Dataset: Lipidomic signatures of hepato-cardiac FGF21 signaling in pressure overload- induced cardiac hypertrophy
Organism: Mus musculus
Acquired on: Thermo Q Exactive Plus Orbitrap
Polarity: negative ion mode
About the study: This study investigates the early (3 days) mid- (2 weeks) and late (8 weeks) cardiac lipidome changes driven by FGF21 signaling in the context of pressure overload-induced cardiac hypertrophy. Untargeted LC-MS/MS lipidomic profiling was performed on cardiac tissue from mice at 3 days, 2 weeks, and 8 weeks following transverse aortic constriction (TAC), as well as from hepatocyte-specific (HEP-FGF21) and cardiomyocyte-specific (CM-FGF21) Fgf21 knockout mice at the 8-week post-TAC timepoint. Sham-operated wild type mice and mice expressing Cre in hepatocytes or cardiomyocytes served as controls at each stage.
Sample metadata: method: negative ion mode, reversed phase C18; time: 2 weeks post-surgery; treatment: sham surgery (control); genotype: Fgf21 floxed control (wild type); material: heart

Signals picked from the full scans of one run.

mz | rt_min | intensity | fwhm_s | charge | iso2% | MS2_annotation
747.480 | 15.07 | 4.4e6 | 4 | 2 | - |
708.652 | 15.10 | 1.6e6 | 3 | 1 | 11 |
200.858 | 15.15 | 6.4e5 | 8 | - | - |
1471.966 | 15.19 | 3.1e6 | 4 | 1 | 44 |
1395.935 | 15.19 | 6.9e5 | 5 | 1 | 39 |
1421.951 | 15.21 | 2.8e6 | 5 | 1 | 41 |
1447.965 | 15.26 | 7.2e7 | 5 | 1 | 44 |
723.479 | 15.26 | 4.8e6 | 5 | 2 | - |
1473.980 | 15.34 | 6.3e6 | 6 | 1 | 40 |
1497.980 | 15.34 | 5.1e6 | 5 | 1 | 20 |
722.668 | 15.34 | 8.5e5 | 4 | 1 | 12 | C45H88NO5-
736.487 | 15.34 | 5.6e5 | 5 | 2 | - |
748.487 | 15.35 | 1.7e6 | 5 | 2 | - |
200.858 | 15.42 | 6.1e5 | 8 | - | - |
1397.950 | 15.49 | 6.1e5 | 5 | 1 | 40 |
1449.981 | 15.53 | 3.9e7 | 6 | 1 | 43 |
1423.966 | 15.53 | 2.5e6 | 7 | 1 | 42 |
724.487 | 15.54 | 2.2e6 | 6 | 2 | - |
1475.996 | 15.58 | 6.9e6 | 7 | 1 | 45 |
737.495 | 15.63 | 6.7e5 | 8 | 2 | - |
749.495 | 15.63 | 5.0e5 | 5 | 2 | - |
222.884 | 15.70 | 5.0e5 | 10 | - | - |
1463.997 | 15.70 | 4.3e5 | 6 | 1 | 47 |
1451.997 | 15.81 | 1.7e7 | 7 | 1 | 42 |
1425.982 | 15.81 | 3.4e6 | 6 | 1 | 40 |
1399.965 | 15.81 | 7.7e5 | 7 | 1 | 38 |
1478.011 | 15.86 | 5.5e6 | 7 | 1 | 40 |
725.495 | 15.87 | 2.7e6 | 10 | 2 | - |
738.503 | 15.88 | 2.5e6 | 7 | 2 | - |
712.488 | 15.88 | 4.1e5 | 11 | 2 | - |
750.503 | 15.92 | 4.1e5 | 7 | 2 | - |
231.931 | 15.95 | 5.5e5 | 9 | - | - |
200.858 | 15.98 | 2.9e6 | 7 | - | - |
258.901 | 15.98 | 9.2e5 | 7 | - | - |
201.858 | 15.98 | 6.9e5 | 7 | - | - |
161.912 | 15.98 | 4.4e5 | 6 | - | - |
165.836 | 16.00 | 5.4e5 | 6 | - | - |
163.839 | 16.00 | 5.3e5 | 6 | - | - |
311.169 | 16.05 | 4.2e5 | 23 | - | - | C17H27O3S-
1427.998 | 16.08 | 2.3e6 | 6 | 1 | 42 |
1454.013 | 16.10 | 3.1e6 | 7 | 1 | 40 |
220.887 | 16.10 | 1.7e6 | 2 | - | - |
1401.981 | 16.10 | 1.1e6 | 6 | 1 | 41 |
222.884 | 16.10 | 1.1e6 | 2 | - | - |
1480.028 | 16.13 | 1.4e6 | 6 | 1 | 43 |
325.185 | 16.14 | 5.6e5 | 22 | 1 | - | C18H29O3S-
726.504 | 16.16 | 9.2e5 | 7 | 2 | - |
158.974 | 16.17 | 4.1e6 | 22 | - | - |
739.511 | 16.17 | 8.9e5 | 8 | 2 | - |
713.496 | 16.17 | 5.1e5 | 8 | 2 | - |
159.974 | 16.18 | 5.1e5 | 8 | - | - |
258.901 | 16.34 | 1.2e6 | 12 | 1 | - |
701.496 | 16.34 | 4.9e5 | 5 | 2 | - |
1403.996 | 16.37 | 6.2e5 | 8 | 1 | 41 |
220.887 | 16.40 | 1.4e6 | 2 | - | - |
222.884 | 16.40 | 9.6e5 | 2 | - | - |
243.953 | 16.45 | 6.3e5 | 8 | - | - |
200.858 | 16.49 | 5.0e6 | 17 | - | - |
258.901 | 16.49 | 1.7e6 | 8 | 1 | 6 |
201.858 | 16.49 | 1.2e6 | 17 | - | - |
189.860 | 16.49 | 6.2e5 | 16 | - | - |
198.864 | 16.49 | 5.2e5 | 16 | - | - |
193.926 | 16.54 | 4.7e5 | 26 | - | - |
161.912 | 16.58 | 7.6e5 | 27 | - | - |
234.820 | 16.62 | 1.1e6 | 8 | - | - |
173.868 | 16.63 | 4.8e5 | 13 | - | - |
174.955 | 16.65 | 4.1e5 | 22 | - | - |
167.833 | 16.69 | 1.2e6 | 21 | - | - |
193.926 | 16.69 | 4.7e5 | 18 | - | - |
204.940 | 16.69 | 4.3e5 | 82 | - | - |
200.858 | 16.70 | 5.2e6 | 17 | - | - |
201.858 | 16.70 | 1.2e6 | 17 | - | - |
172.829 | 16.70 | 6.5e5 | 56 | - | - |
259.901 | 16.70 | 4.2e5 | 16 | - | - |
325.185 | 16.75 | 4.0e5 | 14 | - | - | C18H29O3S-
194.852 | 16.77 | 5.1e5 | 9 | - | - |
158.974 | 16.78 | 3.9e6 | 15 | 1 | - |
258.901 | 16.78 | 1.8e6 | 12 | - | - |
198.864 | 16.78 | 5.7e5 | 17 | - | - |
243.953 | 16.80 | 9.9e5 | 11 | - | - |
159.974 | 16.82 | 4.4e5 | 12 | - | - |
340.941 | 16.82 | 4.0e5 | 8 | 1 | - |
258.901 | 16.85 | 1.6e6 | 4 | - | - |
220.887 | 16.86 | 1.1e6 | 14 | - | - |
222.884 | 16.86 | 6.7e5 | 14 | - | - |
194.852 | 16.86 | 4.8e5 | 13 | - | - |
174.955 | 16.89 | 4.4e5 | 7 | - | - |
212.910 | 16.93 | 1.7e6 | 51 | 1 | 3 |
161.912 | 16.93 | 6.1e5 | 40 | - | - |
234.820 | 16.94 | 1.1e6 | 8 | - | - |
173.868 | 16.94 | 4.9e5 | 9 | - | - |
159.974 | 17.05 | 4.4e5 | 6 | - | - |
189.861 | 17.06 | 6.9e5 | 13 | - | - |
198.903 | 17.07 | 5.2e5 | 15 | - | - |
220.887 | 17.09 | 2.4e6 | 3 | - | - |
222.884 | 17.09 | 1.6e6 | 4 | - | - |
258.901 | 17.09 | 1.6e6 | 17 | - | - |
171.884 | 17.09 | 1.5e6 | 16 | - | - |
219.875 | 17.09 | 1.2e6 | 9 | - | - |
201.858 | 17.09 | 1.1e6 | 28 | 1 | - |
197.851 | 17.09 | 5.5e5 | 17 | 1 | 61 |
198.864 | 17.09 | 5.0e5 | 10 | - | - |
159.974 | 17.10 | 4.5e5 | 7 | - | - |
243.953 | 17.14 | 1.2e6 | 13 | 1 | - |
340.941 | 17.14 | 6.7e5 | 11 | 1 | - |
244.897 | 17.18 | 2.4e6 | 15 | - | - |
220.887 | 17.18 | 2.0e6 | 4 | - | - |
222.884 | 17.18 | 1.3e6 | 4 | - | - |
217.878 | 17.19 | 3.7e6 | 16 | - | - |
219.875 | 17.19 | 1.2e6 | 6 | - | - |
173.881 | 17.19 | 5.0e5 | 16 | - | - |
325.185 | 17.19 | 4.8e5 | 16 | - | - |
195.854 | 17.19 | 4.4e5 | 40 | - | - |
311.169 | 17.19 | 4.0e5 | 15 | - | - |
190.858 | 17.20 | 5.9e6 | 23 | - | - |
192.855 | 17.20 | 3.8e6 | 24 | - | - |
194.852 | 17.20 | 6.7e5 | 21 | - | - |
198.864 | 17.20 | 4.4e5 | 21 | - | - |
197.962 | 17.20 | 4.1e5 | 3 | - | - |
173.868 | 17.25 | 4.3e5 | 5 | - | - |
173.868 | 17.28 | 5.6e5 | 2 | - | - |
174.955 | 17.28 | 4.4e5 | 5 | - | - |
163.839 | 17.30 | 4.5e6 | 10 | - | - |
165.836 | 17.30 | 4.4e6 | 10 | - | - |
167.833 | 17.30 | 1.4e6 | 10 | - | - |
219.875 | 17.33 | 9.9e5 | 11 | - | - |
340.941 | 17.36 | 5.3e5 | 13 | - | - |
243.899 | 17.39 | 8.7e6 | 43 | - | - |
220.887 | 17.39 | 1.8e6 | 6 | - | - |
222.884 | 17.39 | 1.2e6 | 6 | - | - |
247.892 | 17.39 | 4.9e5 | 43 | - | - |
258.901 | 17.52 | 1.1e6 | 3 | 1 | - |
216.880 | 17.53 | 2.1e6 | 9 | - | - |
219.875 | 17.53 | 1.2e6 | 8 | - | - |
218.877 | 17.53 | 4.7e5 | 7 | - | - |
190.858 | 17.54 | 5.3e6 | 7 | - | - |
192.855 | 17.54 | 3.5e6 | 7 | - | - |
170.832 | 17.54 | 1.3e6 | 7 | 1 | 61 |
189.861 | 17.54 | 9.8e5 | 8 | - | - |
194.852 | 17.54 | 5.9e5 | 7 | - | - |
162.841 | 17.54 | 4.4e5 | 7 | - | - |
163.839 | 17.55 | 4.9e6 | 5 | - | - |
165.836 | 17.55 | 4.7e6 | 5 | - | - |
167.833 | 17.55 | 1.5e6 | 5 | - | - |
168.835 | 17.55 | 8.0e5 | 7 | - | - |
197.962 | 17.55 | 4.4e5 | 5 | - | - |
258.901 | 17.57 | 1.0e6 | 5 | - | - |
218.875 | 17.57 | 5.7e5 | 8 | - | - |
191.858 | 17.57 | 5.2e5 | 7 | - | - |
245.895 | 17.81 | 3.4e6 | 43 | - | - |
219.875 | 17.82 | 5.6e5 | 6 | - | - |
340.941 | 17.84 | 4.0e5 | 19 | 1 | - |
192.855 | 18.21 | 4.4e5 | 11 | - | - |
220.887 | 18.33 | 9.0e5 | 8 | - | - |
199.804 | 18.39 | 1.0e6 | 62 | - | - |
1258.126 | 18.40 | 7.3e5 | 3 | 1 | 46 |
195.810 | 18.61 | 1.6e6 | 62 | 1 | - |
197.807 | 18.62 | 2.1e6 | 61 | - | - |
325.185 | 18.62 | 5.5e5 | 100 | - | - | C18H29O3S-
311.169 | 18.62 | 4.5e5 | 100 | 1 | - |
153.867 | 18.62 | 4.0e5 | 63 | - | - |
220.887 | 18.68 | 7.7e5 | 3 | - | - |
222.884 | 18.68 | 4.9e5 | 9 | - | - |
231.931 | 18.97 | 4.0e5 | 12 | - | - |
170.832 | 18.99 | 8.5e5 | 3 | - | - |
168.835 | 18.99 | 5.2e5 | 3 | - | - |
172.829 | 18.99 | 4.4e5 | 3 | - | - |
340.941 | 19.10 | 5.9e5 | 13 | 1 | 6 |
249.978 | 19.12 | 4.0e5 | 3 | - | - |
215.845 | 19.13 | 6.7e5 | 17 | - | - |
202.856 | 19.13 | 4.6e5 | 25 | 1 | - |
258.901 | 19.17 | 2.9e6 | 34 | - | - |
259.901 | 19.17 | 6.1e5 | 36 | - | - |
258.901 | 19.67 | 1.6e6 | 16 | - | - |
220.887 | 19.82 | 6.0e5 | 2 | - | - |
